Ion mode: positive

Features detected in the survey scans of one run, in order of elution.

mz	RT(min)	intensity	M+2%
147.958	12.10	5.1e0	-
182.982	12.11	3.4e1	-
158.968	12.11	3.0e1	-
117.962	12.11	1.1e1	-
112.518	12.12	2.3e1	-
580.295	12.12	4.1e0	-
497.347	12.13	3.8e1	-
140.999	12.13	2.5e1	-
498.390	12.13	2.3e1	-
126.975	12.13	4.1e0	-
128.957	12.13	1.8e1	-
523.369	12.13	1.4e1	-
112.969	12.13	1.1e1	-
102.095	12.13	1.0e1	-
485.396	12.13	9.1e0	-
108.020	12.13	4.1e0	-
145.961	12.14	1.8e1	-
143.965	12.15	3.8e1	-
140.964	12.15	2.1e1	-
468.395	12.15	1.5e1	-
367.329	12.16	1.5e1	-
185.986	12.16	6.1e0	-
111.982	12.17	1.9e1	-
158.005	12.17	1.1e1	-
149.987	12.17	4.5e0	-
113.017	12.18	2.4e1	-
291.256	12.18	1.5e1	-
142.988	12.18	1.2e1	-
165.989	12.19	1.7e1	-
137.970	12.19	1.5e1	-
459.331	12.19	1.3e1	-
100.959	12.19	6.1e0	-
110.520	12.19	5.1e0	-
357.265	12.19	4.2e1	-
125.972	12.19	1.6e1	-
102.508	12.19	6.2e0	-
184.987	12.20	4.4e1	-
102.093	12.20	1.5e1	-
101.964	12.22	7.1e0	-
101.514	12.22	6.1e0	-
101.971	12.23	9.1e0	-
114.980	12.24	5.1e0	-
113.519	12.24	6.1e0	-
497.355	12.25	3.0e1	-
415.301	12.25	2.7e1	-
126.975	12.25	8.4e0	-
142.994	12.26	1.4e1	-
138.974	12.26	1.4e1	-
205.188	12.26	4.1e0	-
241.890	12.27	1.8e1	-
102.030	12.28	6.1e0	-
259.901	12.28	4.1e0	-
101.073	12.29	1.4e1	-
137.967	12.30	1.1e1	-
115.968	12.30	3.1e1	-
213.891	12.30	5.1e0	-
117.963	12.31	1.3e1	-
157.999	12.31	8.1e0	-
159.967	12.32	8.1e0	-
149.958	12.32	8.1e0	-
114.020	12.32	6.1e0	-
108.969	12.32	5.8e0	-
204.991	12.32	4.1e0	-
100.012	12.33	1.3e1	-
128.957	12.34	2.7e1	-
140.957	12.34	2.1e1	-
145.963	12.34	2.0e1	-
393.338	12.34	7.1e0	-
102.506	12.34	6.8e0	-
556.455	12.34	6.1e0	-
100.963	12.35	4.3e0	-
102.096	12.35	1.1e1	-
157.005	12.35	9.1e0	-
183.969	12.36	5.3e0	-
639.152	12.36	5.1e0	-
108.964	12.37	8.1e0	-
126.981	12.37	5.1e0	-
156.989	12.38	1.2e1	-
205.205	12.38	4.1e0	-
349.290	12.39	6.1e0	-
101.012	12.39	5.1e0	-
394.365	12.39	4.1e0	-
140.962	12.40	1.9e1	-
145.957	12.40	1.6e1	-
284.908	12.41	7.8e0	-
125.973	12.41	1.1e1	-
201.026	12.41	5.8e0	-
163.988	12.42	7.1e0	-
143.962	12.43	4.3e1	-
102.035	12.44	4.1e0	-
223.994	12.46	2.2e1	-
303.890	12.46	5.1e0	-
130.967	12.46	1.2e1	-
137.967	12.46	1.1e1	-
112.962	12.46	1.0e1	-
101.508	12.46	9.1e0	-
301.149	12.46	5.1e0	-
102.126	12.47	7.1e0	-
110.524	12.47	7.1e0	-
158.000	12.48	1.2e1	-
114.019	12.48	7.6e0	-
109.526	12.49	4.1e0	-
158.965	12.50	2.9e1	-
144.988	12.50	1.0e1	-
130.971	12.50	9.2e0	-
110.929	12.50	4.1e0	-
149.026	12.51	2.9e1	-
155.002	12.51	1.8e1	-
517.362	12.52	1.0e1	-
124.959	12.52	7.1e0	-
102.510	12.52	6.1e0	-
113.020	12.52	2.0e1	-
102.095	12.52	1.1e1	-
495.385	12.52	6.1e0	-
108.028	12.52	5.1e0	-
169.979	12.53	7.1e0	-
113.969	12.54	4.0e1	-
128.959	12.54	1.7e1	-
371.282	12.54	5.1e0	-
155.976	12.54	4.1e0	-
142.995	12.55	1.5e1	-
185.983	12.55	5.1e0	-
125.970	12.56	1.5e1	-
151.990	12.56	6.5e0	-
101.508	12.57	5.1e0	-
112.521	12.58	2.4e1	-
111.978	12.58	9.7e0	-
149.030	12.59	2.7e1	-
407.346	12.59	8.1e0	-
140.994	12.60	3.1e1	-
124.964	12.60	6.2e0	-
126.964	12.60	5.2e0	-
171.150	12.61	6.1e0	-
101.508	12.61	5.1e0	-
147.965	12.61	4.7e0	-
213.881	12.62	6.1e0	-
512.421	12.63	1.9e1	-
144.988	12.63	1.2e1	-
168.000	12.63	5.6e0	-
113.965	12.65	3.6e1	-
223.995	12.65	3.0e1	-
112.520	12.65	2.7e1	-
100.963	12.65	7.1e0	-
279.152	12.65	6.1e0	-
236.953	12.65	4.1e0	-
114.016	12.66	7.1e0	-
149.026	12.67	2.4e1	-
101.014	12.67	1.0e1	-
101.008	12.68	7.1e0	-
108.031	12.68	4.1e0	-
337.278	12.68	3.1e1	-
112.969	12.68	8.6e0	-
314.907	12.68	4.1e0	-
115.968	12.70	2.7e1	-
243.892	12.70	2.4e1	-
137.967	12.70	1.3e1	-
163.998	12.71	7.1e0	-
236.169	12.71	4.1e0	-
100.971	12.72	6.1e0	-
385.296	12.73	1.4e1	-
284.913	12.73	7.1e0	-
143.963	12.73	4.4e1	-
468.394	12.74	2.1e1	-
140.955	12.74	1.6e1	-
102.131	12.74	8.1e0	-
158.970	12.75	2.2e1	-
101.076	12.75	1.5e1	-
128.958	12.75	1.3e1	-
354.938	12.75	5.1e0	-
196.003	12.76	7.1e0	-
195.997	12.77	1.0e1	-
125.970	12.78	1.5e1	-
429.319	12.79	3.4e1	-
158.965	12.79	1.8e1	-
100.015	12.79	1.6e1	-
201.006	12.79	1.4e1	-
114.016	12.80	6.1e0	-
153.998	12.80	5.6e0	-
186.976	12.81	3.3e1	-
117.964	12.81	1.1e1	-
153.954	12.81	1.1e1	-
158.970	12.82	2.6e1	-
130.967	12.82	6.4e0	-
102.508	12.82	5.0e0	-
115.969	12.83	3.1e1	-
407.336	12.84	1.4e1	-
153.961	12.84	4.5e0	-
100.014	12.84	1.9e1	-
145.960	12.84	1.8e1	-
363.320	12.86	1.5e1	-
155.007	12.86	1.1e1	-
149.995	12.86	6.6e0	-
101.075	12.88	1.1e1	-
188.979	12.88	6.1e0	-
183.969	12.89	1.1e1	-
102.097	12.89	1.0e1	-
158.005	12.89	6.1e0	-
110.517	12.89	5.1e0	-
246.440	12.89	4.1e0	-
158.967	12.90	2.6e1	-
128.954	12.90	1.6e1	-
103.959	12.90	5.1e0	-
108.025	12.91	9.1e0	-
130.973	12.91	7.1e0	-
196.002	12.91	7.1e0	-
156.993	12.92	1.3e1	-
185.988	12.92	1.1e1	-
151.979	12.92	6.4e0	-
614.493	12.92	5.1e0	-
127.974	12.92	4.1e0	-
140.960	12.93	1.8e1	-
101.071	12.93	1.2e1	-
144.986	12.93	9.1e0	-
242.897	12.93	5.1e0	-
101.011	12.94	9.1e0	-
196.002	12.94	7.1e0	-
285.910	12.95	8.1e0	-
337.284	12.96	2.4e1	-
242.890	12.97	7.1e0	-
165.992	12.98	2.0e1	-
201.011	12.99	1.0e1	-
223.994	13.00	3.0e1	-
188.985	13.00	9.1e0	-
101.970	13.01	5.1e0	-
141.001	13.03	3.0e1	-
101.073	13.03	1.4e1	-
124.967	13.04	6.1e0	-
117.958	13.05	1.5e1	-
159.965	13.05	7.1e0	-
113.966	13.06	3.3e1	-
130.968	13.06	1.2e1	-
314.909	13.06	4.1e0	-
143.960	13.06	4.3e1	-
385.304	13.06	1.3e1	-
125.974	13.06	1.2e1	-
102.097	13.06	9.1e0	-
101.008	13.06	9.1e0	-
193.009	13.06	5.1e0	-
110.025	13.07	3.6e1	-
286.903	13.07	1.2e1	-
124.962	13.09	7.6e0	-
108.021	13.09	7.1e0	-
146.984	13.10	6.1e0	-
241.890	13.12	2.6e1	-
101.011	13.12	1.1e1	-
169.979	13.12	1.0e1	-
126.976	13.12	9.1e0	-
526.433	13.12	9.1e0	-
101.511	13.13	8.3e0	-
154.977	13.14	2.7e1	-
100.960	13.14	7.1e0	-
112.433	13.14	5.1e0	-
143.964	13.15	4.3e1	-
243.890	13.15	3.0e1	-
284.918	13.15	1.5e1	-
165.993	13.17	2.2e1	-
158.001	13.17	8.1e0	-
139.464	13.17	5.1e0	-
102.093	13.17	1.0e1	-
201.012	13.18	9.1e0	-
143.962	13.20	4.0e1	-
113.967	13.21	3.2e1	-
112.520	13.21	2.9e1	-
124.969	13.21	4.2e0	-
341.285	13.22	6.1e0	-
101.014	13.23	1.0e1	-
111.975	13.23	9.7e0	-
146.986	13.23	9.1e0	-
109.518	13.23	5.1e0	-
158.968	13.24	1.8e1	-
153.956	13.24	1.0e1	-
270.897	13.25	6.1e0	-
113.517	13.25	5.1e0	-
113.018	13.27	3.0e1	-
101.513	13.27	1.3e1	-
166.990	13.27	8.1e0	-
128.948	13.28	7.1e0	-
137.968	13.28	1.3e1	-
102.512	13.28	8.1e0	-
149.994	13.28	4.6e0	-
195.996	13.30	1.2e1	-
144.982	13.30	1.1e1	-
155.006	13.30	9.3e0	-
109.970	13.30	6.9e0	-
127.966	13.31	4.1e0	-
140.998	13.32	3.2e1	-
539.191	13.32	1.8e1	-
153.962	13.32	6.1e0	-
180.987	13.34	4.3e0	-
126.976	13.34	4.1e0	-
114.020	13.35	1.5e1	-
296.901	13.35	6.1e0	-
158.009	13.35	5.1e0	-
243.895	13.36	3.4e1	-
117.966	13.36	8.1e0	-
223.988	13.37	3.0e1	-
443.330	13.37	6.1e0	-
159.977	13.38	5.1e0	-
142.995	13.39	1.8e1	-
140.996	13.40	4.0e1	-
282.917	13.40	1.1e1	-
243.888	13.41	3.5e1	-
505.253	13.41	1.1e1	-
125.973	13.41	1.1e1	-
465.273	13.42	2.9e1	-
146.981	13.42	6.1e0	-
240.894	13.42	4.1e0	-
101.073	13.43	2.1e1	-
312.265	13.43	1.6e1	-
285.897	13.43	7.1e0	-
241.889	13.44	2.7e1	-
102.092	13.44	1.2e1	-
473.263	13.44	6.1e0	-
536.184	13.44	6.1e0	-
244.895	13.45	8.1e0	-
537.176	13.45	1.1e1	-
246.890	13.45	4.1e0	-
145.962	13.46	2.1e1	-
149.987	13.46	7.1e0	-
101.013	13.48	7.1e0	-
155.977	13.48	6.1e0	-
196.002	13.49	1.1e1	-
117.959	13.49	9.1e0	-
110.021	13.50	3.2e1	-
142.991	13.50	2.3e1	-
100.014	13.50	2.0e1	-
101.010	13.50	1.1e1	-
204.142	13.50	4.1e0	-
115.964	13.51	3.0e1	-
241.891	13.51	2.6e1	-
101.508	13.51	1.0e1	-
124.955	13.51	9.1e0	-
465.264	13.52	2.5e1	-
113.016	13.54	2.6e1	-
102.129	13.54	1.0e1	-
160.982	13.54	4.1e0	-
483.266	13.55	1.2e1	-
125.966	13.55	1.0e1	-
114.017	13.55	7.1e0	-
751.525	13.55	4.1e0	-
144.983	13.56	1.1e1	-
109.521	13.56	6.1e0	-
124.959	13.56	5.1e0	-
101.070	13.57	1.7e1	-
284.921	13.57	1.6e1	-
465.380	13.57	5.1e0	-
186.982	13.58	3.8e1	-
241.886	13.58	2.5e1	-
286.909	13.58	1.3e1	-
102.099	13.58	9.7e0	-
108.024	13.58	6.1e0	-
108.971	13.58	4.1e0	-
145.959	13.59	2.6e1	-
110.522	13.59	5.1e0	-
127.972	13.59	4.1e0	-
154.967	13.60	1.9e1	-
158.966	13.60	1.9e1	-
505.261	13.61	1.3e1	-
101.075	13.61	2.0e1	-
302.987	13.61	1.0e1	-
312.260	13.62	1.6e1	-
101.514	13.62	9.8e0	-
101.016	13.62	7.1e0	-
101.507	13.64	1.2e1	-
541.197	13.64	9.1e0	-
223.991	13.65	3.6e1	-
447.249	13.65	1.6e1	-
100.964	13.65	8.1e0	-
313.908	13.67	1.1e1	-
795.539	13.67	6.1e0	-
102.510	13.67	5.1e0	-
113.019	13.68	3.5e1	-
117.962	13.68	1.0e1	-
100.012	13.69	2.1e1	-
144.987	13.69	1.2e1	-
153.962	13.70	7.6e0	-
447.258	13.71	1.5e1	-
113.968	13.72	2.5e1	-
101.511	13.72	1.4e1	-
791.612	13.72	7.1e0	-
115.968	13.73	3.4e1	-
223.996	13.73	3.1e1	-
154.974	13.73	2.2e1	-
128.960	13.73	7.0e0	-
100.959	13.73	6.1e0	-
101.070	13.74	2.0e1	-
101.015	13.75	9.2e0	-
195.993	13.75	6.1e0	-
243.890	13.76	4.3e1	-
144.982	13.76	1.6e1	-
140.997	13.77	4.0e1	-
165.988	13.77	1.4e1	-
156.993	13.77	1.3e1	-
113.015	13.79	3.4e1	-
117.965	13.79	1.6e1	-
142.993	13.80	1.8e1	-
570.459	13.80	1.1e1	-
112.965	13.80	1.0e1	-
186.983	13.81	3.6e1	-
117.961	13.81	1.4e1	-
